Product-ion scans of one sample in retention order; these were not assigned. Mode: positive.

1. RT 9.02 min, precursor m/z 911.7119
m/z,интенсивность
161.094,0.09
166.135,0.08
169.155,0.09
174.107,0.17
177.094,0.09
200.992,0.08
294.693,0.08
324.250,0.09
342.281,0.09
349.354,0.08
379.283,0.15
405.274,0.37
406.279,0.15
407.294,0.20
423.290,0.08
425.301,0.09
425.468,0.08
440.251,0.12
465.334,0.86
466.334,0.19
466.842,0.09
467.347,1.00
467.852,0.16
468.347,0.13
469.378,0.14
483.349,0.21
484.348,0.17
486.379,0.16
488.314,0.08
515.362,0.08
547.373,0.10
554.268,0.09
633.513,0.10
689.522,0.13
690.015,0.09
885.645,0.09

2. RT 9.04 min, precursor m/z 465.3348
m/z,интенсивность
135.054,0.81
139.069,0.33
150.058,0.26
156.171,0.30
212.237,0.30
214.254,0.35
222.201,0.27
242.285,0.48
243.069,0.24
243.299,0.25
246.114,0.28
251.873,0.27
266.155,0.25
303.268,0.25
311.686,0.27
325.250,0.33
327.232,0.32
365.248,0.25
385.272,0.30
388.290,0.25
390.194,0.25
396.134,0.24
398.339,0.28
399.317,0.26
403.297,0.24
405.278,1.00
406.276,0.30
409.347,0.25
419.267,0.26
423.201,0.24
423.316,0.33
427.349,0.33
433.810,0.28
440.243,0.31
460.866,0.31
465.335,0.95

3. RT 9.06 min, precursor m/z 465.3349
m/z,интенсивность
155.061,0.40
159.117,0.51
168.049,0.41
173.131,0.44
199.109,0.44
208.016,0.43
246.183,0.53
257.946,0.62
258.823,0.42
264.001,0.46
271.196,0.47
273.212,0.49
275.107,0.42
277.052,0.43
295.189,0.53
303.258,0.80
303.890,0.39
327.212,0.40
336.183,0.60
351.235,0.59
359.263,0.47
361.042,0.39
363.877,0.60
365.286,0.40
390.257,0.50
398.344,0.58
404.313,0.42
405.284,0.40
406.296,0.52
407.244,0.42
421.288,0.64
425.297,0.92
428.154,0.58
458.145,0.48
463.330,0.51
465.333,1.00

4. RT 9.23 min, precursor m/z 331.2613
m/z,интенсивность
101.051,0.07
119.083,0.07
121.099,0.07
134.004,0.08
148.119,0.11
181.154,0.07
191.133,0.09
192.092,0.10
214.966,0.09
220.038,0.08
230.154,0.10
235.133,0.09
239.185,0.09
247.264,0.09
262.922,0.08
263.135,0.07
264.933,0.08
265.075,0.08
267.030,0.08
271.268,0.09
273.186,0.07
278.172,0.08
289.164,0.10
291.268,0.09
299.685,0.10
300.188,0.10
300.685,0.09
308.917,0.07
309.184,0.11
309.701,0.09
311.266,0.12
317.689,0.08
318.331,0.09
321.214,0.12
329.243,0.10
331.258,1.00

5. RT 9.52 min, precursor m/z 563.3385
m/z,интенсивность
141.090,0.02
158.966,0.02
180.114,0.02
188.104,0.02
207.100,0.06
211.102,0.02
217.049,0.02
222.121,0.02
226.954,0.05
241.066,0.03
288.921,0.06
291.083,0.02
294.938,0.04
295.100,0.02
319.221,0.03
321.250,0.02
336.309,0.03
337.127,0.02
351.254,0.02
352.254,0.02
356.909,0.03
362.973,0.02
365.264,0.07
373.165,0.02
430.914,0.06
466.541,0.03
479.318,0.02
503.320,0.02
507.195,0.02
541.759,0.02
552.408,0.02
559.557,0.02
561.367,0.03
561.400,0.04
561.810,0.02
563.337,1.00

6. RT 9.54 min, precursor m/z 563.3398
m/z,интенсивность
163.108,0.01
181.087,0.01
207.101,0.02
222.156,0.02
226.948,0.04
249.104,0.02
263.253,0.02
288.917,0.04
319.237,0.02
351.251,0.02
356.980,0.01
357.909,0.02
362.919,0.05
365.253,0.03
416.248,0.02
430.912,0.01
443.371,0.01
443.501,0.02
444.466,0.01
450.757,0.01
453.902,0.02
455.340,0.01
457.347,0.01
469.537,0.02
471.743,0.02
501.383,0.01
509.495,0.02
511.767,0.02
525.468,0.02
526.308,0.01
538.616,0.02
551.832,0.01
560.425,0.02
561.370,0.02
561.467,0.01
563.338,1.00

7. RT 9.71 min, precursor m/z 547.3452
m/z,интенсивность
151.157,0.05
158.962,0.06
189.044,0.05
189.091,0.05
226.937,0.05
228.081,0.06
229.050,0.05
250.192,0.05
265.188,0.08
278.969,0.05
322.069,0.05
327.955,0.06
337.104,0.06
341.243,0.05
365.202,0.05
365.316,0.05
387.803,0.06
441.377,0.05
468.353,0.06
473.318,0.04
474.787,0.05
480.241,0.05
481.896,0.06
484.021,0.05
486.367,0.04
502.873,0.04
505.187,0.07
508.346,0.06
510.330,0.09
510.837,0.05
511.353,0.06
511.863,0.06
524.967,0.06
545.172,0.05
545.367,0.08
547.343,1.00

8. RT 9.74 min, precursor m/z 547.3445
m/z,интенсивность
159.119,0.02
190.093,0.02
207.138,0.02
209.186,0.02
214.921,0.02
221.110,0.02
221.969,0.03
246.147,0.02
263.185,0.02
267.162,0.02
328.192,0.02
345.413,0.02
346.824,0.02
386.283,0.02
398.283,0.02
425.381,0.02
440.365,0.05
441.361,0.02
453.329,0.02
465.238,0.02
467.348,0.02
468.351,0.04
469.360,0.03
470.374,0.03
488.330,0.02
494.392,0.02
495.397,0.02
505.424,0.02
508.363,0.02
514.426,0.02
529.354,0.02
534.761,0.02
540.308,0.02
544.391,0.02
545.372,0.03
547.343,1.00

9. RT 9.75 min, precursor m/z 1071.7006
m/z,интенсивность
181.041,0.04
226.946,0.04
245.121,0.03
329.245,0.04
343.157,0.03
351.171,0.04
355.150,0.04
355.184,0.04
371.228,0.04
379.294,0.03
383.215,0.04
399.909,0.03
435.290,0.03
443.211,0.04
445.288,0.04
465.216,0.05
466.221,0.05
473.339,0.04
519.817,0.04
522.581,0.04
528.204,0.04
547.340,1.00
548.094,0.04
548.346,0.41
549.341,0.17
549.572,0.04
550.348,0.05
551.361,0.04
577.230,0.04
602.305,0.03
654.449,0.03
658.459,0.04
658.584,0.04
812.463,0.04
1069.655,0.05
1071.700,0.05

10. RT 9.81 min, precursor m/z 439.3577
m/z,интенсивность
121.101,0.08
144.001,0.07
149.143,0.11
157.100,0.09
161.102,0.08
163.109,0.09
163.147,0.08
169.098,0.08
177.129,0.08
189.163,0.09
192.047,0.11
193.188,0.08
199.154,0.10
217.160,0.08
233.147,0.08
234.187,0.09
260.892,0.08
291.267,0.09
292.276,0.08
300.154,0.10
304.257,0.08
310.255,0.08
313.150,0.08
322.889,0.08
329.242,0.21
341.232,0.10
343.265,0.09
365.301,0.09
369.272,0.09
395.286,0.08
396.239,0.10
402.330,0.08
424.361,0.08
437.499,0.09
437.716,0.09
439.355,1.00

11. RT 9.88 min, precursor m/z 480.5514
m/z,интенсивность
126.939,0.08
159.119,0.08
165.171,0.08
168.100,0.10
177.125,0.24
184.102,0.08
195.096,0.09
195.135,0.09
202.105,0.09
205.920,0.11
207.098,0.22
228.264,0.07
242.291,0.09
247.176,0.08
256.293,0.09
259.912,0.07
270.318,0.08
271.156,0.10
275.060,0.09
275.149,0.07
288.913,0.09
319.228,0.08
329.247,0.09
337.240,0.09
349.305,0.08
349.763,0.09
364.666,0.09
376.238,0.09
418.253,0.11
434.365,0.10
441.333,0.15
442.320,0.08
442.404,0.10
445.297,0.09
478.742,0.09
480.551,1.00

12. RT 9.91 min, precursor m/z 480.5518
m/z,интенсивность
95.027,0.04
138.052,0.05
177.126,0.06
178.126,0.04
180.071,0.04
204.173,0.03
207.093,0.04
211.096,0.04
226.955,0.04
227.040,0.04
228.238,0.04
231.124,0.06
237.216,0.04
257.927,0.06
301.220,0.05
302.230,0.04
308.885,0.04
315.726,0.04
343.298,0.06
355.245,0.03
369.195,0.04
374.176,0.04
389.165,0.07
437.312,0.03
438.349,0.04
444.302,0.03
444.825,0.04
455.350,0.05
458.272,0.03
468.077,0.04
468.159,0.05
469.266,0.04
472.830,0.04
477.315,0.07
477.371,0.06
480.550,1.00

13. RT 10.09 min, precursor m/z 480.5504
m/z,интенсивность
155.036,0.05
163.996,0.07
179.070,0.08
227.945,0.06
229.239,0.08
242.290,0.07
345.883,0.07
360.254,0.06
382.786,0.06
394.267,0.04
395.263,0.06
413.263,0.06
417.316,0.06
446.204,0.06
461.366,0.05
464.354,0.07
477.353,0.05
478.524,0.06
480.549,1.00

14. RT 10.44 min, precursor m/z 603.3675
m/z,интенсивность
122.064,0.05
165.141,0.05
188.205,0.04
200.955,0.04
209.085,0.04
214.152,0.04
226.954,0.12
230.933,0.06
243.169,0.05
248.144,0.05
263.126,0.08
274.150,0.05
284.293,0.05
301.210,0.05
320.928,0.04
362.922,0.15
383.231,0.04
386.280,0.04
403.316,0.05
451.366,0.04
461.285,0.04
466.837,0.04
471.674,0.04
474.835,0.05
488.327,0.04
488.784,0.06
498.900,0.05
570.347,0.05
570.856,0.04
571.912,0.04
587.129,0.05
600.203,0.05
601.357,0.08
601.428,0.07
601.475,0.06
603.367,1.00

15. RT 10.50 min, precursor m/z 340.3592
m/z,интенсивность
110.104,0.04
149.143,0.04
205.198,0.04
206.206,0.03
219.203,0.03
226.218,0.04
235.138,0.03
251.229,0.04
254.253,0.04
255.166,0.04
267.286,0.04
284.330,0.04
297.906,0.04
304.757,0.03
321.312,0.03
338.205,0.03
338.342,0.11
338.392,0.04
340.357,1.00

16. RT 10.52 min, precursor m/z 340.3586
m/z,интенсивность
65.005,0.08
151.153,0.07
169.106,0.08
229.970,0.09
279.232,0.08
284.299,0.06
294.881,0.09
328.720,0.08
338.339,0.28
340.355,1.00

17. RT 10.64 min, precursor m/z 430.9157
m/z,интенсивность
90.977,0.08
93.932,0.04
131.096,0.05
158.964,0.20
159.147,0.04
159.966,0.04
161.025,0.04
163.070,0.04
184.881,0.08
198.973,0.04
217.931,0.04
222.242,0.05
226.950,1.00
227.953,0.07
228.959,0.05
250.898,0.05
252.873,0.08
294.924,0.04
305.201,0.04
312.297,0.04
320.859,0.06
321.252,0.04
330.088,0.04
360.814,0.04
361.271,0.04
362.866,0.04
362.918,0.07
385.337,0.04
411.353,0.04
419.237,0.04
425.812,0.05
428.297,0.07
428.366,0.04
428.411,0.04
429.265,0.04
429.320,0.11

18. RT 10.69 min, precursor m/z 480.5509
m/z,интенсивность
184.889,0.04
220.948,0.04
227.024,0.04
243.063,0.04
243.282,0.05
254.280,0.06
256.301,0.09
260.278,0.05
351.266,0.05
352.265,0.05
368.652,0.05
369.257,0.04
389.255,0.05
403.320,0.04
418.355,0.05
437.357,0.04
441.298,0.12
464.527,0.04
474.562,0.04
476.676,0.05
477.254,0.04
477.307,0.04
477.407,0.04
478.268,0.04
478.321,0.05
478.390,0.03
478.528,0.03
480.549,1.00

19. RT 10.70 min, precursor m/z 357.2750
m/z,интенсивность
131.105,0.08
240.229,0.09
268.299,0.07
279.149,0.08
283.170,0.06
289.133,0.07
312.386,0.08
331.316,0.12
340.288,0.10
355.223,0.07
355.278,0.23
357.272,1.00

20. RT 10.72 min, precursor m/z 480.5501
m/z,интенсивность
124.900,0.06
134.094,0.05
162.946,0.05
226.944,0.05
228.957,0.05
230.922,0.05
241.301,0.07
242.282,0.05
249.144,0.06
251.103,0.04
263.183,0.05
264.169,0.06
301.217,0.05
329.818,0.05
346.792,0.05
441.304,0.04
467.113,0.05
477.319,0.03
478.301,0.03
480.550,1.00

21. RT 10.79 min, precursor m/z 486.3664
m/z,интенсивность
155.103,0.32
158.962,0.50
177.090,0.24
215.062,0.30
233.156,0.33
235.145,0.31
270.312,0.30
306.303,0.31
352.809,0.34
371.157,0.27
388.363,0.19
443.374,0.24
444.401,0.35
483.314,0.34
484.351,0.25
484.404,0.25
486.364,1.00

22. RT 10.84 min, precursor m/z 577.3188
m/z,интенсивность
226.954,0.01
419.231,0.02
433.207,0.03
434.242,0.03
435.253,0.03
435.337,0.01
436.258,0.02
437.253,0.01
439.153,0.02
447.219,0.06
448.225,0.02
461.232,0.03
463.283,0.01
473.240,0.01
489.277,0.01
491.210,0.01
506.229,0.01
507.274,0.10
508.276,0.04
517.254,0.01
518.263,0.01
533.247,0.01
534.262,0.02
535.270,0.50
536.275,0.15
536.591,0.01
537.276,0.07
538.280,0.02
541.855,0.01
542.318,0.01
549.278,0.03
549.324,0.04
550.332,0.02
574.496,0.02
575.423,0.02
577.317,1.00

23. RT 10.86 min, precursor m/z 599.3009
m/z,интенсивность
158.961,0.07
195.129,0.05
226.951,0.13
229.076,0.05
242.836,0.05
283.273,0.05
284.262,0.05
294.928,0.06
294.951,0.05
303.108,0.05
312.325,0.06
325.256,0.05
340.231,0.05
346.786,0.13
358.300,0.05
362.920,0.20
363.161,0.07
380.154,0.06
430.916,0.04
469.980,0.07
496.280,0.05
511.239,0.05
513.090,0.05
515.496,0.06
522.588,0.05
529.833,0.05
557.248,0.15
558.248,0.11
558.552,0.06
559.263,0.05
595.432,0.06
596.277,0.05
596.598,0.07
597.481,0.07
597.615,0.05
599.298,1.00

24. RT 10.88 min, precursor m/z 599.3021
m/z,интенсивность
158.966,0.08
185.131,0.03
226.949,0.20
227.957,0.03
237.122,0.03
266.846,0.02
294.049,0.03
294.943,0.05
329.007,0.02
346.786,0.03
352.816,0.02
362.921,0.11
374.051,0.02
403.702,0.03
417.236,0.05
429.953,0.03
430.906,0.10
465.245,0.03
476.074,0.03
480.239,0.03
488.760,0.04
502.893,0.03
515.739,0.03
540.223,0.03
557.241,0.04
558.249,0.03
558.548,0.03
565.819,0.03
567.892,0.04
571.333,0.03
589.380,0.02
596.393,0.03
596.466,0.03
596.593,0.04
597.667,0.03
599.298,1.00

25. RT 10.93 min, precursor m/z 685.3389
m/z,интенсивность
106.950,0.02
129.924,0.01
140.143,0.01
216.013,0.01
219.155,0.01
226.955,0.01
311.299,0.01
446.897,0.01
454.702,0.01
457.223,0.01
466.203,0.01
469.200,0.02
470.190,0.01
471.193,0.01
483.209,0.01
484.217,0.02
488.312,0.01
510.201,0.02
512.245,0.01
513.260,0.04
515.254,0.01
539.239,0.28
540.239,0.10
541.251,0.03
541.612,0.01
557.250,0.22
558.253,0.07
559.248,0.04
560.256,0.01
584.273,0.01
599.297,0.42
600.300,0.19
601.301,0.06
602.296,0.03
683.520,0.01
685.334,1.00

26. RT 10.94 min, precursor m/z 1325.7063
m/z,интенсивность
174.934,0.06
226.950,0.06
367.071,0.06
397.218,0.05
447.175,0.06
479.952,0.06
543.921,0.06
577.321,0.05
577.473,0.05
584.323,0.07
586.770,0.06
621.291,0.06
647.604,0.05
650.855,0.06
662.351,0.05
663.350,1.00
663.955,0.05
664.295,0.06
664.353,0.30
665.048,0.05
665.352,0.11
666.385,0.06
702.861,0.05
726.188,0.05
843.148,0.06
918.437,0.05
1010.782,0.05
1015.482,0.06
1016.377,0.05
1076.780,0.05
1174.681,0.05
1191.776,0.05
1245.368,0.05
1303.823,0.05
1310.450,0.05
1322.583,0.05

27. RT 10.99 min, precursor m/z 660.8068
m/z,интенсивность
153.086,0.07
184.884,0.07
214.151,0.06
226.952,0.09
231.168,0.06
252.873,0.14
312.177,0.06
322.183,0.06
389.194,0.06
434.206,0.06
456.835,0.08
459.220,0.08
462.247,0.07
489.264,0.10
506.224,0.08
507.272,0.14
517.257,0.08
518.262,0.07
522.919,0.05
524.827,0.11
526.816,0.07
533.249,0.17
534.258,0.14
535.269,0.94
536.267,0.46
537.274,0.17
562.297,0.06
575.299,0.32
576.307,0.06
576.464,0.06
577.314,1.00
578.315,0.69
579.309,0.15
621.302,0.15
622.302,0.09
658.607,0.08

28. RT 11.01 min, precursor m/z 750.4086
m/z,интенсивность
82.913,0.08
90.977,0.09
154.120,0.10
158.961,0.08
174.944,0.08
200.951,0.14
226.951,0.19
310.909,0.08
346.782,0.08
379.917,0.10
380.208,0.13
391.180,0.08
439.209,0.08
443.868,0.08
447.899,0.14
463.260,0.07
466.534,0.08
557.228,0.08
573.801,0.08
614.113,0.07
631.422,0.09
653.447,0.07
655.315,0.08
672.252,0.10
683.502,0.10
693.346,0.17
694.335,0.12
701.377,0.10
703.091,0.07
708.041,0.09
709.374,1.00
710.381,0.52
711.372,0.74
711.478,0.09
712.381,0.24
746.848,0.20

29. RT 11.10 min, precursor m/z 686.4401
m/z,интенсивность
158.967,0.16
176.041,0.22
184.880,0.15
191.096,0.17
206.082,0.16
226.950,0.39
234.120,0.16
243.947,0.17
248.934,0.16
249.135,0.18
252.268,0.18
261.145,0.18
279.155,0.15
291.309,0.15
345.875,0.15
351.151,0.14
352.824,0.15
355.176,0.20
471.306,0.15
485.221,0.15
488.176,0.15
498.658,0.17
498.894,0.15
539.235,0.38
557.251,0.34
565.162,0.17
585.474,0.18
599.305,1.00
600.295,0.27
613.853,0.18
621.346,0.15
637.504,0.15
654.476,0.19
669.578,0.18
671.505,0.17
686.432,0.99

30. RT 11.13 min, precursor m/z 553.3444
m/z,интенсивность
50.062,0.04
110.107,0.05
137.132,0.05
179.108,0.06
191.141,0.05
226.953,0.05
235.050,0.05
243.930,0.05
255.160,0.05
278.743,0.05
288.791,0.06
288.933,0.04
309.200,0.05
319.166,0.05
322.246,0.04
352.901,0.04
357.236,0.04
373.299,0.06
386.406,0.04
393.437,0.06
414.845,0.05
420.891,0.04
441.215,0.08
445.365,0.04
466.154,0.05
477.215,0.04
485.361,0.06
496.316,0.04
497.277,1.00
498.279,0.53
499.279,0.06
500.303,0.08
517.234,0.05
550.614,0.09
551.548,0.04
551.635,0.14

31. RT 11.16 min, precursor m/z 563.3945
m/z,интенсивность
137.113,0.08
158.961,0.24
167.064,0.08
208.148,0.09
226.947,1.00
236.101,0.08
237.109,0.29
238.113,0.16
253.143,0.08
265.139,0.49
265.177,0.14
266.147,0.11
284.301,0.14
294.939,0.14
303.263,0.12
321.238,0.12
322.251,0.09
349.269,0.11
362.929,0.74
363.930,0.09
389.269,0.08
393.223,0.11
421.255,0.54
422.254,0.13
430.914,0.23
447.304,0.14
466.325,0.08
488.423,0.12
489.422,0.15
495.345,0.16
519.508,0.09
520.584,0.08
545.391,0.08
560.387,0.12
561.396,0.11
561.450,0.12

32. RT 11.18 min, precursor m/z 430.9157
m/z,интенсивность
112.959,0.06
144.099,0.06
158.966,0.17
184.891,0.06
186.073,0.07
226.951,1.00
227.970,0.07
228.740,0.06
229.008,0.06
250.885,0.05
252.777,0.06
252.873,0.11
292.963,0.07
294.935,0.10
320.853,0.07
333.274,0.06
362.922,0.05
367.178,0.06
428.296,0.04
429.241,0.06
429.314,0.05
429.346,0.06

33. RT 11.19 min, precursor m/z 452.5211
m/z,интенсивность
162.974,0.10
181.991,0.07
184.900,0.09
200.078,0.08
218.917,0.07
225.130,0.07
238.096,0.09
254.130,0.09
261.021,0.07
282.317,0.08
337.854,0.09
382.316,0.09
403.208,0.09
416.244,0.09
428.993,0.07
444.965,0.09
450.735,0.08
452.515,1.00

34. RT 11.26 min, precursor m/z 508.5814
m/z,интенсивность
226.954,0.04
242.289,0.06
254.249,0.06
254.287,0.06
262.806,0.05
268.033,0.06
268.261,0.05
273.799,0.05
306.897,0.06
318.783,0.05
327.265,0.05
332.815,0.07
341.266,0.06
371.159,0.12
371.238,0.06
373.135,0.05
373.234,0.05
374.158,0.05
394.437,0.05
397.173,0.07
451.803,0.06
469.345,0.04
470.372,0.06
478.513,0.06
493.548,0.05
505.507,0.06
506.192,0.05
506.344,0.07
506.385,0.09
506.567,0.07
508.581,1.00

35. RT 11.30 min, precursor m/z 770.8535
m/z,интенсивность
110.132,0.08
158.964,0.18
160.970,0.06
200.951,0.07
226.949,1.00
227.957,0.15
336.918,0.07
337.287,0.06
359.251,0.07
361.019,0.07
362.926,0.51
430.909,0.19
431.907,0.10
432.912,0.12
457.296,0.06
457.833,0.11
473.063,0.10
498.899,0.23
499.892,0.08
548.827,0.06
549.862,0.08
566.893,0.14
567.186,0.07
567.893,0.11
594.866,0.08
634.876,0.63
635.884,0.09
637.753,0.07
690.642,0.06
702.857,0.16
703.847,0.06
721.826,0.07
727.263,0.07
728.783,0.06
767.464,0.09
770.849,0.19

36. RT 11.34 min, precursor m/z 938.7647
m/z,интенсивность
148.938,0.08
158.961,0.16
226.950,1.00
261.109,0.11
279.187,0.09
294.936,0.15
299.939,0.10
302.211,0.09
313.170,0.08
328.098,0.10
344.909,0.08
362.924,0.17
420.819,0.09
432.921,0.08
465.245,0.09
495.560,0.08
498.900,0.13
507.244,0.09
524.837,0.08
545.533,0.09
554.251,0.12
566.891,0.12
596.267,0.09
623.252,0.08
633.805,0.10
660.336,0.12
683.846,0.09
702.847,0.13
746.641,0.10
770.852,0.15
807.600,0.08
866.680,0.10
867.688,0.09
878.816,0.12
934.886,0.10
935.708,0.14

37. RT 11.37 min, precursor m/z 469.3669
m/z,интенсивность
200.947,0.01
242.236,0.01
242.283,0.01
265.965,0.02
268.257,0.01
268.962,0.01
271.278,0.01
272.988,0.01
273.107,0.01
288.271,0.01
309.803,0.01
329.052,0.01
333.980,0.01
336.929,0.01
338.184,0.01
358.882,0.01
365.781,0.01
375.984,0.01
385.424,0.01
388.682,0.01
401.380,0.01
416.716,0.01
423.250,0.01
437.207,0.01
452.716,0.01
453.801,0.01
462.757,0.01
465.733,0.01
466.301,0.01
466.537,0.18
466.841,0.01
467.303,0.01
467.537,0.21
467.782,0.01
469.367,1.00

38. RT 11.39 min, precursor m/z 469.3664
m/z,интенсивность
200.948,0.02
242.935,0.01
243.292,0.01
249.066,0.01
264.935,0.01
265.950,0.01
284.746,0.01
304.885,0.01
335.002,0.01
336.927,0.01
356.779,0.01
367.090,0.01
371.185,0.01
396.873,0.02
397.072,0.01
397.683,0.01
412.281,0.01
420.942,0.01
421.159,0.02
423.163,0.01
428.267,0.01
438.276,0.01
453.918,0.01
455.208,0.01
464.139,0.01
464.478,0.01
465.331,0.01
466.533,0.31
467.302,0.01
467.359,0.05
467.535,0.16
467.797,0.01
469.364,1.00

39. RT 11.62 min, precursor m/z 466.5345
m/z,интенсивность
113.073,0.10
214.256,0.09
226.954,0.06
236.130,0.07
242.289,0.09
249.173,0.07
252.878,0.07
284.813,0.06
294.941,0.08
385.387,0.06
398.989,0.06
421.156,0.08
423.232,0.07
425.331,0.08
460.885,0.06
464.295,0.06
464.473,0.07
464.511,0.07
466.531,1.00

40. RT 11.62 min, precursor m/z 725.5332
m/z,интенсивность
103.928,0.10
107.090,0.11
193.074,0.11
233.111,0.22
242.926,0.09
249.110,0.11
266.996,0.09
270.150,0.09
288.168,0.18
295.153,0.09
301.215,0.11
305.149,0.10
315.156,0.09
319.374,0.12
325.172,0.11
329.174,0.15
367.200,0.10
369.196,0.10
376.217,0.09
385.176,0.09
385.250,0.10
385.304,0.26
385.352,0.09
386.303,0.15
388.861,0.09
430.907,0.10
466.534,0.10
467.807,0.11
521.289,0.09
610.562,0.09
633.730,0.09
679.520,0.11
685.427,1.00
686.429,0.54
687.448,0.13
723.391,0.14

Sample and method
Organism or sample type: Cyanobacteria
Instrument: maXis
Preparation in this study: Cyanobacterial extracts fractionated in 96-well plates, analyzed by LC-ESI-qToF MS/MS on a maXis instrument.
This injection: method: LC-ESI-qToF MS/MS, maXis
Data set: Cyanobacteria
Accession: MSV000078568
